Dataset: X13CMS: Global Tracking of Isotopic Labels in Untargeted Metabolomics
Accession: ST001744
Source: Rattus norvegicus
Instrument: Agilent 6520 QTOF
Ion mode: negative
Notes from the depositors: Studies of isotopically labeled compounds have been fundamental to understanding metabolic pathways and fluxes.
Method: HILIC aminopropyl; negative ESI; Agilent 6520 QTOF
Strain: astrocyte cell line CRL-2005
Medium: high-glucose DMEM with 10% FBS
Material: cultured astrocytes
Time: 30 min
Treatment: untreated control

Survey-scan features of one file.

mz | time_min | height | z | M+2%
381.098 | 8.00 | 4.5e4 | - | -
239.076 | 8.02 | 8.7e5 | - | -
360.120 | 8.02 | 2.4e5 | - | -
131.034 | 8.02 | 1.8e5 | - | -
269.086 | 8.03 | 3.5e4 | - | -
91.029 | 8.05 | 1.4e4 | - | -
83.015 | 8.08 | 1.4e4 | - | -
261.057 | 8.10 | 2.7e4 | - | -
291.069 | 8.11 | 1.3e4 | - | -
429.173 | 8.13 | 1.3e4 | - | -
499.171 | 8.18 | 1.2e4 | - | -
323.105 | 8.22 | 1.7e4 | - | -
490.176 | 8.28 | 3.4e4 | - | -
229.133 | 8.28 | 3.1e4 | - | -
487.173 | 8.32 | 2.0e6 | 1 | 9
423.231 | 8.33 | 2.0e4 | - | -
243.169 | 8.36 | 1.6e4 | - | -
201.037 | 8.36 | 1.2e4 | - | -
326.143 | 8.39 | 1.1e4 | - | -
283.162 | 8.52 | 1.7e4 | - | -
212.089 | 8.68 | 2.1e4 | - | -
289.100 | 8.71 | 2.4e4 | - | -
509.154 | 8.71 | 1.6e4 | - | -
498.286 | 8.74 | 2.5e4 | - | -
333.090 | 8.75 | 4.6e5 | 1 | 7
513.151 | 8.75 | 5.8e4 | 1 | -
255.112 | 8.79 | 2.0e4 | - | -
329.092 | 8.79 | 1.3e4 | - | -
307.111 | 8.83 | 1.4e6 | 1 | -
389.113 | 8.85 | 1.1e4 | - | -
637.209 | 8.88 | 1.7e4 | 1 | -
615.227 | 8.89 | 2.5e4 | 1 | 19
494.170 | 9.02 | 3.1e4 | - | -
317.146 | 9.05 | 1.2e4 | - | -
371.057 | 9.29 | 1.7e5 | 1 | -
329.178 | 9.29 | 1.1e4 | - | -
373.058 | 9.35 | 1.3e4 | - | -
211.080 | 9.38 | 1.3e4 | - | -
329.170 | 9.38 | 1.1e4 | 1 | -
258.981 | 9.52 | 1.6e5 | 1 | -
80.917 | 9.55 | 1.4e5 | - | -
78.919 | 9.55 | 1.4e5 | - | -
260.980 | 9.57 | 1.6e5 | 1 | -
306.094 | 9.68 | 1.1e4 | - | -
329.157 | 9.72 | 1.3e4 | - | -
246.073 | 9.74 | 4.7e4 | - | -
258.074 | 9.79 | 2.5e4 | - | -
538.189 | 9.79 | 1.1e4 | - | -
165.074 | 9.80 | 2.2e5 | 1 | -
366.115 | 9.80 | 2.4e4 | - | -
260.058 | 9.80 | 1.6e4 | - | -
351.131 | 9.82 | 1.0e5 | 1 | -
344.134 | 9.83 | 1.6e6 | 1 | 4
147.044 | 9.83 | 3.8e4 | - | -
350.152 | 9.83 | 1.1e4 | - | -
164.071 | 9.85 | 2.1e6 | - | -
376.144 | 9.89 | 1.5e4 | - | -
303.131 | 10.05 | 2.2e4 | - | -
335.103 | 10.21 | 1.6e4 | - | -
297.136 | 10.55 | 6.8e4 | - | -
296.134 | 10.60 | 5.0e5 | - | -
139.984 | 10.60 | 1.6e4 | - | -
230.045 | 10.64 | 1.9e4 | 1 | 11
117.074 | 10.71 | 8.8e4 | - | -
61.989 | 10.71 | 7.0e4 | - | -
319.076 | 10.71 | 1.1e4 | - | -
255.131 | 10.72 | 2.1e4 | 1 | -
198.074 | 10.72 | 2.0e4 | - | -
298.140 | 10.74 | 1.6e4 | - | -
116.072 | 10.76 | 1.4e6 | - | -
328.106 | 10.80 | 4.7e5 | 1 | 7
242.050 | 10.80 | 5.9e4 | - | -
287.103 | 10.83 | 1.6e4 | - | -
256.235 | 10.97 | 1.7e4 | - | -
212.064 | 11.02 | 2.2e4 | - | -
148.043 | 11.24 | 5.6e5 | - | -
150.041 | 11.32 | 2.7e4 | - | -
46.997 | 11.35 | 2.4e4 | - | -
301.096 | 11.38 | 1.4e4 | - | -
374.120 | 11.41 | 1.6e4 | - | -
383.144 | 11.47 | 2.6e5 | - | -
315.095 | 11.47 | 1.1e4 | - | -
135.032 | 11.49 | 1.0e5 | - | -
176.039 | 11.49 | 1.5e4 | - | -
342.146 | 11.51 | 1.3e4 | - | -
429.153 | 11.52 | 2.4e4 | - | -
384.147 | 11.55 | 5.1e4 | 1 | -
203.082 | 11.57 | 4.1e5 | - | -
356.132 | 11.58 | 4.0e4 | 1 | -
204.084 | 11.62 | 5.2e4 | - | -
334.149 | 11.66 | 5.3e4 | 1 | -
465.218 | 11.71 | 1.3e4 | - | -
193.066 | 11.80 | 4.0e4 | 1 | -
74.025 | 11.80 | 2.0e4 | - | -
192.066 | 11.82 | 3.1e5 | - | -
372.128 | 11.82 | 1.4e5 | 1 | -
285.099 | 12.02 | 1.8e4 | - | -
131.061 | 12.07 | 1.5e4 | - | -
160.043 | 12.18 | 2.4e4 | - | -
121.030 | 12.19 | 1.3e4 | - | -
340.107 | 12.22 | 1.2e4 | - | -
131.085 | 12.24 | 1.4e4 | - | -
158.081 | 12.26 | 1.5e4 | - | -
166.017 | 12.27 | 3.8e4 | - | -
207.069 | 12.27 | 2.5e4 | - | -
131.062 | 12.44 | 1.5e4 | - | -
155.001 | 12.47 | 4.9e4 | - | -
78.919 | 12.51 | 3.0e4 | - | -
258.981 | 12.51 | 2.8e4 | 1 | 101
80.917 | 12.52 | 2.9e4 | - | -
152.001 | 12.52 | 2.0e4 | - | -
185.075 | 12.52 | 1.2e4 | - | -
117.069 | 12.55 | 1.8e4 | - | -
242.175 | 12.62 | 2.3e4 | 1 | -
94.981 | 12.77 | 4.0e4 | - | -
124.991 | 12.80 | 1.2e4 | - | -
130.062 | 12.93 | 2.1e5 | - | -
175.042 | 12.93 | 2.3e4 | - | -
487.177 | 13.21 | 1.4e4 | 1 | -
311.132 | 13.30 | 2.1e4 | - | -
178.050 | 13.32 | 3.1e4 | - | -
358.113 | 13.34 | 1.2e4 | - | -
436.163 | 13.43 | 1.5e4 | - | -
112.985 | 13.49 | 2.1e4 | - | -
332.107 | 13.54 | 1.2e4 | - | -
283.113 | 13.57 | 6.2e4 | - | -
240.079 | 13.66 | 3.9e4 | - | -
261.129 | 13.68 | 2.6e4 | 1 | -
239.076 | 13.71 | 4.3e5 | - | -
130.066 | 13.71 | 2.7e5 | - | -
88.041 | 13.76 | 1.4e5 | - | -
131.063 | 13.76 | 1.7e4 | - | -
294.117 | 13.80 | 1.9e4 | - | -
188.020 | 13.87 | 1.9e4 | - | -
297.109 | 13.93 | 1.5e4 | - | -
168.035 | 14.02 | 1.2e4 | - | -
166.038 | 14.04 | 3.4e4 | - | -
355.065 | 14.04 | 1.1e4 | - | -
114.055 | 14.15 | 7.7e4 | - | -
215.032 | 14.51 | 3.8e5 | 1 | 33
786.522 | 14.55 | 1.7e4 | 1 | -
36.967 | 14.65 | 1.6e4 | - | -
377.083 | 14.68 | 1.5e4 | - | -
34.970 | 14.71 | 3.3e4 | - | -
345.085 | 14.71 | 1.2e4 | 1 | -
247.040 | 14.73 | 4.5e4 | 1 | -
221.052 | 14.73 | 2.6e4 | - | -
307.110 | 14.76 | 4.3e4 | 1 | -
343.087 | 14.77 | 2.7e4 | 1 | -
261.054 | 14.77 | 1.7e4 | - | -
96.970 | 14.87 | 1.9e4 | - | -
126.004 | 15.01 | 2.3e4 | - | -
79.958 | 15.05 | 3.2e4 | - | -
44.999 | 15.05 | 1.4e4 | - | -
124.007 | 15.07 | 5.0e5 | - | -
249.024 | 15.07 | 7.4e4 | 1 | -
271.002 | 15.07 | 6.4e4 | - | -
125.009 | 15.12 | 1.7e4 | - | -
352.119 | 15.12 | 1.4e4 | 1 | 14
181.965 | 15.15 | 4.9e4 | - | -
183.962 | 15.15 | 1.9e4 | - | -
273.124 | 15.16 | 2.5e4 | 2 | -
239.923 | 15.16 | 1.2e4 | - | -
92.928 | 15.18 | 5.3e4 | - | -
94.925 | 15.18 | 3.6e4 | - | -
99.006 | 15.21 | 1.7e4 | - | -
206.009 | 15.23 | 3.5e4 | - | -
127.001 | 15.23 | 3.1e4 | 1 | -
181.008 | 15.23 | 1.6e4 | - | -
263.012 | 15.23 | 1.1e4 | - | -
345.014 | 15.24 | 1.4e4 | - | -
291.006 | 15.24 | 1.1e4 | - | -
373.008 | 15.26 | 1.1e4 | - | -
574.990 | 15.27 | 1.1e4 | 1 | -
656.992 | 15.29 | 1.3e4 | 1 | -
738.994 | 15.34 | 1.6e4 | - | -
902.997 | 15.49 | 1.3e4 | - | -
984.999 | 15.60 | 1.1e4 | - | -
1125.037 | 15.66 | 2.0e4 | - | -
307.026 | 15.66 | 1.2e4 | - | -
716.036 | 15.70 | 6.3e4 | - | -
879.036 | 15.73 | 7.4e4 | 1 | -
1207.036 | 15.73 | 1.4e4 | - | -
143.021 | 15.74 | 1.8e4 | - | -
1113.015 | 15.76 | 1.1e4 | - | -
1084.032 | 15.77 | 1.3e4 | - | -
141.017 | 15.82 | 1.8e6 | - | -
1002.032 | 15.84 | 1.8e4 | - | -
867.011 | 15.84 | 1.4e4 | - | -
961.533 | 15.84 | 1.1e4 | - | -
1043.038 | 15.85 | 3.3e4 | 1 | -
820.995 | 15.87 | 1.4e4 | - | -
469.027 | 15.88 | 5.2e5 | - | -
633.031 | 15.88 | 3.9e5 | 1 | 5
223.019 | 15.88 | 3.2e5 | - | -
962.038 | 15.88 | 1.5e4 | - | -
387.024 | 15.90 | 5.9e5 | - | -
305.022 | 15.91 | 5.5e5 | 1 | -
920.031 | 15.91 | 1.8e4 | - | -
949.013 | 15.91 | 1.6e4 | 1 | 20
551.029 | 15.93 | 5.2e5 | - | -
715.034 | 15.93 | 3.2e5 | - | -
797.035 | 15.93 | 1.1e5 | 1 | 7
470.029 | 15.93 | 6.7e4 | - | -
961.037 | 15.95 | 5.2e4 | - | -
838.024 | 15.95 | 1.3e4 | - | -
990.018 | 15.96 | 1.5e4 | - | -
553.033 | 15.98 | 2.2e4 | 1 | -
471.031 | 15.98 | 1.8e4 | - | -
142.020 | 15.99 | 8.3e4 | - | -
1031.014 | 16.01 | 1.4e4 | - | -
552.032 | 16.02 | 8.0e4 | - | -
826.020 | 16.02 | 1.3e4 | - | -
388.027 | 16.05 | 6.4e4 | - | -
717.038 | 16.07 | 1.9e4 | - | -
1072.018 | 16.07 | 1.3e4 | - | -
224.022 | 16.09 | 2.2e4 | - | -
908.018 | 16.12 | 1.7e4 | - | -
1018.994 | 16.16 | 1.8e4 | - | -
389.029 | 16.24 | 1.6e4 | - | -
1100.995 | 16.24 | 1.5e4 | - | -
498.052 | 16.51 | 1.2e4 | - | -
744.048 | 16.52 | 1.4e4 | - | -
416.050 | 16.54 | 1.3e4 | - | -
580.055 | 16.56 | 1.3e4 | 1 | -
170.042 | 16.57 | 2.0e4 | - | -
662.055 | 16.59 | 1.4e4 | 1 | -
448.054 | 16.84 | 1.5e4 | - | -
776.059 | 16.84 | 1.2e4 | 1 | -
530.055 | 16.85 | 1.4e4 | 1 | -
262.068 | 16.88 | 2.6e4 | - | -
694.058 | 16.91 | 1.5e4 | 1 | -
366.052 | 16.91 | 1.1e4 | - | -
180.065 | 16.93 | 7.8e4 | - | -
344.071 | 16.93 | 1.1e4 | - | -
612.057 | 16.95 | 1.5e4 | - | -
936.993 | 17.13 | 2.1e4 | - | -
616.021 | 17.27 | 1.1e4 | - | -
854.992 | 17.37 | 2.9e4 | - | -
855.994 | 17.46 | 1.2e4 | - | -
772.990 | 17.57 | 3.8e4 | - | -
856.991 | 17.57 | 1.1e4 | - | -
690.989 | 17.62 | 6.4e4 | - | -
692.987 | 17.67 | 2.4e4 | - | -
774.989 | 17.68 | 1.4e4 | - | -
691.993 | 17.73 | 1.4e4 | - | -
608.986 | 17.74 | 7.2e4 | - | -
832.946 | 17.77 | 1.2e4 | - | -
773.992 | 17.77 | 1.1e4 | - | -
609.991 | 17.82 | 1.3e4 | - | -
912.949 | 17.84 | 1.3e4 | - | -
830.947 | 17.90 | 1.6e4 | - | -
748.946 | 17.92 | 2.0e4 | - | -
610.985 | 17.95 | 2.7e4 | - | -
692.026 | 17.98 | 1.3e4 | - | -
750.946 | 17.99 | 1.5e4 | - | -
444.982 | 18.04 | 1.0e5 | - | -
526.984 | 18.04 | 8.5e4 | 1 | 35
446.980 | 18.09 | 3.4e4 | - | -
666.944 | 18.09 | 2.5e4 | - | -
445.986 | 18.09 | 1.2e4 | - | -
362.979 | 18.15 | 1.2e5 | 1 | 33
668.945 | 18.17 | 1.9e4 | - | -
198.974 | 18.20 | 3.9e4 | - | -
610.039 | 18.20 | 1.4e4 | - | -
280.977 | 18.23 | 9.6e4 | 1 | 32
586.942 | 18.26 | 1.9e4 | - | -
726.902 | 18.26 | 1.1e4 | - | -
584.942 | 18.28 | 2.6e4 | - | -
422.936 | 18.28 | 2.0e4 | - | -
528.059 | 18.28 | 1.6e4 | - | -
338.935 | 18.31 | 3.5e4 | - | -
420.938 | 18.31 | 3.0e4 | - | -
200.972 | 18.32 | 1.4e4 | - | -
504.940 | 18.35 | 1.8e4 | - | -
116.972 | 18.39 | 3.2e5 | - | -
502.940 | 18.42 | 2.6e4 | - | -
256.933 | 18.43 | 1.9e4 | - | -
118.969 | 18.45 | 1.0e5 | - | -
340.933 | 18.45 | 2.4e4 | - | -
484.036 | 18.54 | 1.2e4 | 1 | -
320.032 | 18.56 | 1.2e4 | - | -
528.057 | 18.57 | 1.7e4 | - | -
610.055 | 18.57 | 1.2e4 | - | -
402.034 | 18.62 | 1.4e4 | - | -
258.930 | 18.62 | 1.3e4 | - | -
314.891 | 18.68 | 1.2e4 | - | -
446.059 | 18.70 | 2.5e4 | - | -
282.055 | 18.70 | 2.5e4 | - | -
364.057 | 18.71 | 2.5e4 | - | -
156.027 | 18.73 | 3.1e4 | 1 | -
171.027 | 18.76 | 2.1e4 | - | -
200.053 | 18.79 | 1.3e5 | 1 | 2
316.888 | 18.79 | 1.2e4 | - | -
473.070 | 18.82 | 1.3e4 | - | -
309.066 | 18.84 | 2.0e4 | - | -
391.068 | 18.84 | 1.6e4 | - | -
227.063 | 18.98 | 7.2e4 | 1 | -
178.006 | 19.07 | 2.3e4 | - | -
108.012 | 19.07 | 1.9e4 | - | -
230.063 | 19.07 | 1.5e4 | - | -
259.089 | 19.10 | 5.1e4 | 1 | -
249.046 | 19.10 | 1.6e4 | - | -
176.009 | 19.12 | 7.1e4 | 1 | -
286.100 | 19.12 | 5.3e4 | 1 | -
118.050 | 19.14 | 2.5e5 | - | -
242.074 | 19.14 | 1.1e4 | - | -
74.025 | 19.18 | 4.9e4 | - | -
298.112 | 19.18 | 1.6e4 | 1 | -
330.120 | 19.18 | 1.5e4 | - | -
131.983 | 19.20 | 2.1e4 | - | -
217.029 | 19.23 | 1.3e4 | - | -
221.052 | 19.25 | 1.1e4 | - | -
215.033 | 19.26 | 3.5e4 | - | -
247.040 | 19.29 | 1.9e4 | 1 | -
146.982 | 19.45 | 1.1e4 | - | -
367.024 | 19.84 | 1.4e4 | - | -
285.022 | 19.92 | 1.7e4 | 1 | -
146.064 | 19.95 | 4.7e4 | - | -
371.069 | 19.95 | 1.3e4 | 1 | 38
203.019 | 19.96 | 1.3e5 | 1 | 33
429.027 | 19.96 | 1.3e4 | - | -
181.037 | 19.98 | 7.0e4 | - | -
183.034 | 19.98 | 2.5e4 | - | -
313.111 | 19.98 | 1.9e4 | - | -
145.061 | 20.00 | 7.6e5 | - | -
320.934 | 20.01 | 2.5e4 | 1 | -
546.941 | 20.01 | 1.3e4 | 1 | -
127.050 | 20.03 | 1.9e4 | - | -
378.892 | 20.03 | 1.5e4 | - | -
604.898 | 20.04 | 1.2e4 | - | -
670.679 | 20.04 | 1.2e4 | - | -
260.978 | 20.06 | 4.0e4 | 1 | 69
376.893 | 20.06 | 1.3e4 | - | -
318.935 | 20.11 | 2.5e4 | 1 | -
496.805 | 20.11 | 1.5e4 | - | -
436.849 | 20.12 | 1.9e4 | - | -
434.851 | 20.12 | 1.2e4 | - | -
494.808 | 20.14 | 1.7e4 | - | -
438.847 | 20.14 | 1.2e4 | - | -
554.763 | 20.15 | 1.4e4 | - | -
906.504 | 20.15 | 1.2e4 | - | -
612.721 | 20.15 | 1.2e4 | - | -
552.765 | 20.18 | 1.4e4 | - | -
904.510 | 20.21 | 1.4e4 | 1 | -
902.517 | 20.21 | 1.1e4 | - | -
728.639 | 20.23 | 1.1e4 | - | -
794.419 | 20.73 | 2.0e4 | - | -
792.426 | 20.78 | 1.5e4 | - | -
620.543 | 20.84 | 1.2e4 | 1 | 57
34.970 | 21.00 | 2.2e4 | - | -
796.415 | 21.00 | 1.8e4 | - | -
618.546 | 21.00 | 1.2e4 | - | -
558.591 | 21.11 | 1.9e4 | - | -
161.993 | 21.18 | 2.2e4 | 1 | 33
104.035 | 21.23 | 1.6e5 | - | -
562.585 | 21.40 | 2.4e4 | - | -
150.886 | 21.42 | 4.0e4 | - | -
560.587 | 21.43 | 2.7e4 | - | -
502.629 | 21.45 | 3.3e4 | - | -
324.760 | 21.45 | 1.4e4 | - | -
442.674 | 21.46 | 2.3e4 | - | -
564.582 | 21.46 | 1.3e4 | - | -
270.796 | 21.48 | 5.5e4 | - | -
444.671 | 21.48 | 2.7e4 | - | -
152.883 | 21.50 | 3.9e4 | - | -
504.626 | 21.53 | 2.4e4 | 1 | -
386.713 | 21.53 | 1.8e4 | - | -
326.757 | 21.54 | 2.8e4 | - | -
154.880 | 21.54 | 1.3e4 | - | -
210.841 | 21.56 | 2.7e4 | - | -
500.632 | 21.56 | 2.4e4 | 1 | -
384.716 | 21.57 | 1.8e4 | - | -
272.793 | 21.57 | 1.8e4 | - | -
506.623 | 21.57 | 1.2e4 | - | -
446.668 | 21.59 | 1.7e4 | - | -
268.799 | 21.61 | 8.6e4 | - | -
266.802 | 21.61 | 5.4e4 | - | -
328.755 | 21.61 | 2.2e4 | - | -
208.844 | 21.64 | 2.0e4 | - | -
212.838 | 21.64 | 1.3e4 | - | -
96.922 | 21.68 | 4.0e4 | - | -
94.925 | 21.81 | 2.4e5 | - | -
92.928 | 21.86 | 3.8e5 | - | -
518.603 | 21.87 | 1.2e4 | - | -
282.776 | 22.01 | 1.6e4 | - | -
284.773 | 22.03 | 2.7e4 | - | -
286.770 | 22.09 | 1.9e4 | - | -
226.815 | 22.26 | 1.1e4 | - | -
164.037 | 22.28 | 1.1e4 | - | -
132.012 | 22.29 | 1.9e4 | - | -
154.061 | 22.31 | 8.0e4 | - | -
300.747 | 22.32 | 1.9e4 | - | -
302.744 | 22.36 | 1.5e4 | - | -
316.721 | 22.73 | 1.4e4 | - | -
292.138 | 22.75 | 2.4e4 | - | -
328.115 | 22.75 | 1.7e4 | 1 | 40
168.856 | 22.79 | 1.3e4 | - | -
166.859 | 22.81 | 1.2e4 | - | -
110.898 | 22.83 | 8.4e4 | - | -
